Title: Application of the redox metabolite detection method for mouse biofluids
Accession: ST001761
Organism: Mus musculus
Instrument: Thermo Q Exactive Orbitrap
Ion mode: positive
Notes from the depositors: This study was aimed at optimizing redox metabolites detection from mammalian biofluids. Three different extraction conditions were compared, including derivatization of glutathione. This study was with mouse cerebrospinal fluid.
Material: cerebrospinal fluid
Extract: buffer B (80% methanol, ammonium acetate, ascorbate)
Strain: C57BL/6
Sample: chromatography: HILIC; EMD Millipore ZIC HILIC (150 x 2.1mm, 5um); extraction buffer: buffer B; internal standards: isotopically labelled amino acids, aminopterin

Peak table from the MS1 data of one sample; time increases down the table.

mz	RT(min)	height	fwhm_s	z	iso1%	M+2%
239.128	14.17	2.5e4	17	-	-	-
136.100	14.17	2.0e4	14	-	-	-
203.143	14.17	2.0e4	12	-	-	-
231.069	14.20	7.4e4	25	-	-	-
199.091	14.20	4.3e4	22	-	-	-
464.143	14.20	3.1e4	117	-	-	-
101.107	14.20	2.7e4	27	-	-	-
79.021	14.20	2.3e4	20	-	-	-
363.046	14.20	2.2e4	11	-	-	-
315.038	14.20	2.0e4	14	-	-	-
112.076	14.20	2.0e4	12	-	-	-
153.127	14.20	1.9e4	16	-	-	-
118.050	14.20	1.9e4	14	-	-	-
238.180	14.22	3.9e4	147	-	-	-
244.190	14.22	3.3e4	332	-	-	-
156.102	14.22	2.3e4	81	-	-	-
155.982	14.22	1.7e4	14	-	-	-
142.134	14.25	2.7e4	164	-	-	-
190.050	14.25	2.3e4	133	-	-	-
300.201	14.25	2.1e4	15	-	-	-
126.091	14.25	2.0e4	27	-	-	-
133.101	14.25	1.5e4	12	-	-	-
273.253	14.27	2.2e4	69	-	-	-
193.122	14.27	2.2e4	51	-	-	-
114.066	14.30	1.9e4	9	-	-	-
74.094	14.32	4.8e4	20	-	-	-
124.041	14.32	4.7e4	139	-	-	-
75.093	14.32	4.4e4	258	-	-	-
117.102	14.32	3.8e4	105	-	-	-
147.076	14.32	3.7e4	31	-	-	-
173.201	14.32	3.2e4	130	-	-	-
358.979	14.32	3.1e4	81	-	-	-
472.339	14.32	2.9e4	107	-	-	-
221.074	14.32	2.4e4	20	-	-	-
297.057	14.32	2.2e4	15	-	-	-
556.441	14.32	2.1e4	30	-	-	-
208.133	14.32	2.1e4	50	-	-	-
577.413	14.32	2.0e4	21	-	-	-
197.154	14.32	1.9e4	27	-	-	-
336.105	14.32	1.9e4	9	-	-	-
533.386	14.32	1.8e4	17	-	-	-
159.065	14.32	1.8e4	12	-	-	-
140.118	14.35	4.0e4	37	-	-	-
172.097	14.35	3.7e4	35	-	-	-
180.102	14.35	2.8e4	66	-	-	-
100.039	14.35	2.6e4	312	-	-	-
152.118	14.35	2.5e4	20	-	-	-
174.124	14.35	2.3e4	17	-	-	-
304.299	14.35	2.2e4	32	-	-	-
121.076	14.35	2.1e4	36	-	-	-
121.101	14.35	2.1e4	30	-	-	-
153.139	14.35	2.0e4	33	-	-	-
452.880	14.35	2.0e4	11	-	-	-
344.892	14.35	2.0e4	12	-	-	-
448.349	14.35	1.8e4	41	-	-	-
126.128	14.35	1.5e4	12	-	-	-
188.129	14.37	2.6e4	24	-	-	-
262.143	14.37	2.0e4	30	-	-	-
255.097	14.37	1.6e4	12	-	-	-
312.227	14.40	1.7e4	20	-	-	-
404.235	14.42	2.1e4	11	-	-	-
170.165	14.45	3.9e4	170	-	-	-
415.211	14.45	3.5e4	82	-	-	-
300.201	14.45	2.7e4	15	-	-	-
115.075	14.45	2.7e4	305	-	-	-
166.046	14.45	2.4e4	151	-	-	-
225.196	14.47	3.2e4	175	-	-	-
136.112	14.47	2.1e4	52	-	-	-
193.159	14.47	2.0e4	15	-	-	-
226.097	14.47	1.9e4	23	-	-	-
182.024	14.47	1.7e4	12	-	-	-
154.948	14.47	1.7e4	9	-	-	-
139.018	14.50	1.0e5	9	-	-	-
155.982	14.50	2.4e4	42	-	-	-
209.165	14.50	2.0e4	11	-	-	-
98.984	14.52	4.6e4	44	-	-	-
113.071	14.52	2.7e4	147	-	-	-
352.921	14.52	2.3e4	32	-	-	-
154.050	14.52	1.7e4	15	-	-	-
290.268	14.52	1.5e4	11	-	-	-
223.096	14.55	2.2e4	36	-	-	-
119.040	14.55	2.1e4	36	-	-	-
170.129	14.55	2.0e4	32	-	-	-
278.268	14.55	1.8e4	15	-	-	-
154.134	14.57	2.7e4	150	-	-	-
140.107	14.57	2.1e4	15	-	-	-
203.143	14.57	1.8e4	14	-	-	-
294.122	14.60	2.4e4	21	-	-	-
215.164	14.60	2.2e4	24	-	-	-
154.097	14.60	1.6e4	12	-	-	-
169.086	14.62	2.6e4	306	-	-	-
159.157	14.62	2.4e4	33	-	-	-
493.408	14.62	1.8e4	15	-	-	-
180.159	14.62	1.8e4	35	-	-	-
304.936	14.62	1.7e4	17	-	-	-
137.071	14.65	4.1e4	51	-	-	-
70.065	14.65	3.5e4	36	-	-	-
130.933	14.65	3.2e4	240	-	-	-
280.104	14.65	3.0e4	224	-	-	-
159.100	14.65	2.5e4	12	-	-	-
326.280	14.65	2.3e4	21	-	-	-
185.153	14.65	2.1e4	68	-	-	-
256.983	14.65	1.9e4	42	-	-	-
193.159	14.65	1.9e4	8	-	-	-
304.899	14.65	1.8e4	32	-	-	-
183.138	14.65	1.5e4	14	-	-	-
138.105	14.68	4.0e4	23	-	-	-
186.185	14.68	3.4e4	190	-	-	-
280.162	14.68	2.5e4	69	-	-	-
196.105	14.68	1.8e4	8	-	-	-
101.107	14.68	1.7e4	18	-	-	-
139.018	14.70	1.0e5	18	-	-	-
614.482	14.70	1.9e4	12	-	-	-
143.048	14.70	1.9e4	9	-	-	-
185.118	14.73	5.0e4	36	-	-	-
167.104	14.73	4.0e4	27	-	-	-
218.895	14.73	2.9e4	161	-	-	-
126.066	14.73	2.8e4	101	-	-	-
251.070	14.73	2.3e4	47	-	-	-
157.108	14.73	2.3e4	24	-	-	-
126.091	14.73	2.2e4	21	-	-	-
405.299	14.73	2.0e4	18	-	-	-
304.299	14.73	1.9e4	21	-	-	-
196.126	14.73	1.8e4	17	-	-	-
197.101	14.75	9.2e4	21	-	-	-
185.136	14.75	4.5e4	20	-	-	-
449.366	14.75	3.7e4	90	-	-	-
476.321	14.75	2.6e4	36	-	-	-
159.065	14.75	2.5e4	15	-	-	-
708.487	14.75	2.5e4	149	-	-	-
314.146	14.75	2.4e4	57	-	-	-
300.201	14.75	2.1e4	9	-	-	-
91.054	14.75	1.9e4	18	-	-	-
170.129	14.75	1.7e4	8	-	-	-
262.165	14.75	1.6e4	11	-	-	-
354.284	14.75	1.5e4	15	-	-	-
130.097	14.78	5.7e4	29	-	-	-
175.111	14.78	5.3e4	33	-	-	-
297.058	14.78	2.2e4	15	-	-	-
98.096	14.78	2.2e4	41	-	-	-
180.086	14.78	2.1e4	14	-	-	-
116.002	14.78	2.0e4	36	-	-	-
208.181	14.78	1.9e4	15	-	-	-
288.253	14.78	1.8e4	17	-	-	-
184.130	14.80	1.0e5	27	-	-	-
158.092	14.80	7.9e4	30	-	-	-
207.109	14.80	6.8e4	26	-	-	-
126.055	14.80	3.7e4	153	-	-	-
759.220	14.80	2.6e4	56	-	-	-
229.091	14.80	2.5e4	21	-	-	-
118.068	14.80	2.3e4	65	-	-	-
480.233	14.80	2.2e4	15	-	-	-
157.086	14.80	2.1e4	27	-	-	-
137.096	14.80	2.1e4	54	-	-	-
99.055	14.80	2.0e4	14	-	-	-
229.199	14.80	1.9e4	15	-	-	-
187.945	14.80	1.8e4	17	-	-	-
219.083	14.83	3.9e4	21	-	-	-
210.112	14.83	2.3e4	14	-	-	-
177.112	14.83	2.1e4	20	-	-	-
141.066	14.83	2.0e4	11	-	-	-
124.044	14.83	1.7e4	14	-	-	-
122.084	14.85	2.8e4	24	-	-	-
293.174	14.85	2.6e4	20	-	-	-
96.957	14.88	6.8e4	347	-	-	-
116.071	14.88	4.8e4	35	-	-	-
290.268	14.88	2.4e4	48	-	-	-
153.102	14.88	2.2e4	24	-	-	-
183.138	14.88	2.0e4	39	-	-	-
326.280	14.88	1.7e4	17	-	-	-
187.132	14.90	3.3e4	35	-	-	-
277.179	14.90	2.7e4	65	-	-	-
400.305	14.90	2.1e4	24	-	-	-
193.122	14.90	2.0e4	17	-	-	-
520.435	14.90	1.9e4	8	-	-	-
394.352	14.93	3.2e4	130	-	-	-
186.196	14.93	1.7e4	15	-	-	-
157.097	14.93	1.7e4	9	-	-	-
118.065	14.93	1.5e4	14	-	-	-
408.272	14.95	3.4e4	113	-	-	-
209.165	14.95	2.4e4	11	-	-	-
138.103	14.95	2.0e4	39	-	-	-
140.082	14.95	1.9e4	20	-	-	-
195.138	14.95	1.6e4	15	-	-	-
127.112	14.98	2.6e4	75	-	-	-
221.110	14.98	2.5e4	101	-	-	-
131.086	14.98	2.4e4	80	-	-	-
493.408	14.98	2.2e4	15	-	-	-
152.118	14.98	2.2e4	14	-	-	-
172.141	14.98	2.0e4	65	-	-	-
539.163	14.98	1.9e4	14	-	-	-
195.088	14.98	1.9e4	24	-	-	-
438.841	14.98	1.9e4	26	-	-	-
196.133	14.98	1.8e4	12	-	-	-
136.076	14.98	1.8e4	14	-	-	-
103.955	14.98	1.5e4	26	-	-	-
74.098	15.00	7.5e4	26	-	-	-
170.117	15.00	3.6e4	115	-	-	-
424.362	15.00	3.6e4	162	-	-	-
444.331	15.00	3.3e4	106	-	-	-
364.136	15.00	2.6e4	109	-	-	-
581.325	15.00	2.6e4	11	-	-	-
186.160	15.00	2.0e4	33	-	-	-
312.228	15.00	2.0e4	23	-	-	-
322.258	15.00	1.9e4	12	-	-	-
155.081	15.00	1.9e4	27	-	-	-
275.163	15.00	1.8e4	21	-	-	-
84.044	15.00	1.8e4	35	-	-	-
154.123	15.03	2.2e4	69	-	-	-
400.253	15.03	1.9e4	12	-	-	-
588.446	15.03	1.8e4	11	-	-	-
193.133	15.03	1.5e4	9	-	-	-
526.431	15.05	4.4e4	95	-	-	-
460.269	15.05	3.1e4	100	-	-	-
292.908	15.05	2.6e4	131	-	-	-
154.948	15.05	2.6e4	26	-	-	-
425.287	15.05	2.5e4	27	-	-	-
344.227	15.05	1.9e4	14	-	-	-
266.914	15.08	2.6e4	23	-	-	-
278.268	15.08	2.3e4	45	-	-	-
159.157	15.08	1.5e4	11	-	-	-
215.164	15.10	2.5e4	18	-	-	-
126.103	15.10	2.3e4	21	-	-	-
180.110	15.10	2.3e4	17	-	-	-
283.165	15.10	1.7e4	27	-	-	-
98.984	15.13	4.3e4	23	-	-	-
685.201	15.13	2.5e4	47	-	-	-
226.097	15.13	2.3e4	38	-	-	-
141.066	15.13	2.2e4	8	-	-	-
452.880	15.13	2.2e4	9	-	-	-
143.081	15.13	2.1e4	9	-	-	-
289.273	15.13	2.1e4	14	-	-	-
102.013	15.13	2.1e4	26	-	-	-
431.384	15.13	2.0e4	17	-	-	-
170.129	15.13	2.0e4	32	-	-	-
213.185	15.13	1.9e4	6	-	-	-
212.164	15.15	3.1e4	327	-	-	-
193.159	15.18	2.0e4	30	-	-	-
332.999	15.20	2.8e4	139	-	-	-
127.075	15.20	2.7e4	307	-	-	-
79.021	15.20	2.2e4	48	-	-	-
120.089	15.20	1.9e4	32	-	-	-
241.059	15.23	1.9e4	18	-	-	-
422.337	15.23	1.9e4	8	-	-	-
168.149	15.23	1.9e4	14	-	-	-
251.070	15.23	1.9e4	27	-	-	-
142.086	15.25	2.8e4	250	-	-	-
261.946	15.25	2.0e4	66	-	-	-
521.381	15.25	2.0e4	9	-	-	-
180.159	15.28	2.0e4	20	-	-	-
196.967	15.28	2.0e4	14	-	-	-
252.123	15.30	2.7e4	225	-	-	-
201.160	15.30	2.5e4	41	-	-	-
126.091	15.30	2.0e4	20	-	-	-
170.925	15.30	1.9e4	17	-	-	-
217.107	15.33	2.0e4	9	-	-	-
188.129	15.35	2.5e4	26	-	-	-
159.065	15.35	2.3e4	21	-	-	-
155.154	15.35	2.3e4	62	-	-	-
493.407	15.35	1.7e4	30	-	-	-
499.204	15.35	1.6e4	14	-	-	-
189.135	15.38	9.6e4	21	-	-	-
168.138	15.38	3.3e4	239	-	-	-
570.456	15.38	3.2e4	182	-	-	-
300.201	15.38	2.7e4	38	-	-	-
425.287	15.38	2.4e4	15	-	-	-
101.107	15.38	2.3e4	21	-	-	-
278.247	15.38	2.3e4	42	-	-	-
284.149	15.38	2.2e4	30	-	-	-
196.105	15.38	2.1e4	23	-	-	-
439.220	15.38	2.1e4	11	-	-	-
448.349	15.38	1.9e4	20	-	-	-
300.904	15.38	1.9e4	17	-	-	-
138.103	15.38	1.8e4	23	-	-	-
181.170	15.38	1.6e4	9	-	-	-
183.168	15.40	4.7e4	196	-	-	-
375.902	15.40	1.8e4	35	-	-	-
400.254	15.40	1.7e4	14	-	-	-
136.076	15.40	1.7e4	12	-	-	-
128.143	15.40	1.6e4	6	-	-	-
236.113	15.43	2.6e4	318	-	-	-
144.102	15.43	2.1e4	17	-	-	-
139.087	15.43	1.8e4	14	-	-	-
242.914	15.45	3.6e4	139	-	-	-
121.076	15.45	2.3e4	87	-	-	-
312.227	15.45	2.0e4	12	-	-	-
101.060	15.48	3.3e4	371	-	-	-
380.336	15.48	3.1e4	47	-	-	-
74.100	15.48	2.4e4	15	-	-	-
185.154	15.48	2.1e4	29	-	-	-
327.252	15.48	1.9e4	24	-	-	-
304.936	15.48	1.8e4	11	-	-	-
179.990	15.51	2.1e4	17	-	-	-
99.055	15.51	2.0e4	27	-	-	-
126.103	15.53	3.2e4	157	-	-	-
462.296	15.53	1.8e4	18	-	-	-
405.299	15.53	1.8e4	38	-	-	-
195.088	15.53	1.8e4	20	-	-	-
152.118	15.53	1.8e4	18	-	-	-
120.044	15.56	3.0e4	204	-	-	-
221.074	15.56	2.1e4	23	-	-	-
294.206	15.56	2.1e4	26	-	-	-
118.065	15.56	1.7e4	48	-	-	-
168.150	15.56	1.5e4	14	-	-	-
139.050	15.58	6.4e4	59	-	-	-
168.158	15.58	2.1e4	18	-	-	-
137.071	15.58	2.0e4	21	-	-	-
186.160	15.58	2.0e4	26	-	-	-
173.117	15.58	1.8e4	8	-	-	-
129.066	15.58	1.8e4	17	-	-	-
155.982	15.58	1.7e4	23	-	-	-
208.169	15.58	1.6e4	9	-	-	-
222.112	15.61	3.3e4	27	-	-	-
98.096	15.61	3.1e4	48	-	-	-
362.209	15.61	2.3e4	104	-	-	-
262.143	15.61	2.2e4	27	-	-	-
308.279	15.61	2.1e4	12	-	-	-
266.914	15.61	2.0e4	17	-	-	-
166.086	15.61	1.8e4	24	-	-	-
297.057	15.61	1.6e4	8	-	-	-
109.076	15.61	1.6e4	15	-	-	-
305.268	15.63	2.3e4	94	-	-	-
256.175	15.63	2.1e4	36	-	-	-
200.128	15.63	1.9e4	45	-	-	-
154.948	15.66	2.5e4	27	-	-	-
183.138	15.66	2.3e4	18	-	-	-
217.107	15.66	2.2e4	8	-	-	-
193.122	15.66	1.9e4	17	-	-	-
317.149	15.68	3.1e4	258	-	-	-
326.279	15.68	2.3e4	14	-	-	-
280.162	15.68	2.2e4	17	-	-	-
759.220	15.68	2.0e4	39	-	-	-
141.102	15.68	2.0e4	24	-	-	-
291.252	15.68	1.7e4	12	-	-	-
157.097	15.68	1.6e4	36	-	-	-
415.211	15.71	4.0e4	75	-	-	-
194.154	15.71	3.0e4	284	-	-	-
74.113	15.71	2.7e4	236	-	-	-
336.310	15.71	2.2e4	44	-	-	-
512.415	15.71	2.2e4	50	-	-	-
118.050	15.71	1.8e4	29	-	-	-
284.149	15.71	1.7e4	20	-	-	-
210.112	15.73	2.5e4	110	-	-	-
180.159	15.73	2.1e4	33	-	-	-
139.087	15.73	2.0e4	23	-	-	-
103.131	15.76	2.9e4	125	-	-	-
685.201	15.78	2.4e4	121	-	-	-
169.170	15.78	2.4e4	112	-	-	-
191.128	15.78	2.1e4	14	-	-	-
314.147	15.78	2.0e4	89	-	-	-
181.122	15.78	2.0e4	26	-	-	-
148.060	15.81	3.1e4	62	-	-	-
346.982	15.81	2.6e4	15	-	-	-
309.227	15.81	2.4e4	139	-	-	-
476.321	15.81	2.4e4	20	-	-	-
239.127	15.81	2.2e4	21	-	-	-
197.154	15.81	2.0e4	32	-	-	-
355.154	15.81	1.9e4	21	-	-	-
431.384	15.81	1.8e4	8	-	-	-
175.112	15.81	1.7e4	38	-	-	-
550.217	15.81	1.7e4	15	-	-	-
118.123	15.83	2.4e4	149	-	-	-
358.979	15.83	1.9e4	30	-	-	-
211.180	15.83	1.5e4	15	-	-	-
206.067	15.86	3.5e4	292	-	-	-
226.097	15.86	1.9e4	20	-	-	-
137.096	15.86	1.6e4	12	-	-	-
311.268	15.86	1.6e4	12	-	-	-
478.389	15.86	1.5e4	15	-	-	-
354.285	15.91	2.0e4	23	-	-	-
153.139	15.93	2.5e4	42	-	-	-
236.164	15.93	2.3e4	12	-	-	-
312.228	15.93	2.2e4	29	-	-	-
290.269	15.93	1.9e4	9	-	-	-
125.038	15.96	3.6e4	30	-	-	-
181.122	15.96	2.4e4	35	-	-	-
154.123	15.96	2.1e4	8	-	-	-
193.159	15.96	1.6e4	9	-	-	-
300.923	15.98	2.5e4	21	-	-	-
220.177	15.98	2.5e4	328	-	-	-
170.925	15.98	2.0e4	15	-	-	-
193.122	15.98	2.0e4	35	-	-	-
247.226	15.98	1.9e4	62	-	-	-
288.253	16.01	1.9e4	11	-	-	-
98.984	16.03	3.6e4	15	-	-	-
126.128	16.03	3.4e4	127	-	-	-
277.179	16.03	2.9e4	48	-	-	-
155.154	16.03	2.3e4	33	-	-	-
480.233	16.03	2.2e4	33	-	-	-
297.058	16.03	2.1e4	20	-	-	-
174.112	16.03	2.1e4	20	-	-	-
159.157	16.03	2.0e4	20	-	-	-
181.170	16.03	2.0e4	41	-	-	-
375.925	16.03	1.8e4	17	-	-	-
165.139	16.06	3.2e4	137	-	-	-
173.201	16.06	2.2e4	136	-	-	-
472.339	16.06	2.2e4	11	-	-	-
241.191	16.06	1.9e4	11	-	-	-
364.136	16.06	1.8e4	6	-	-	-
182.024	16.06	1.8e4	8	-	-	-
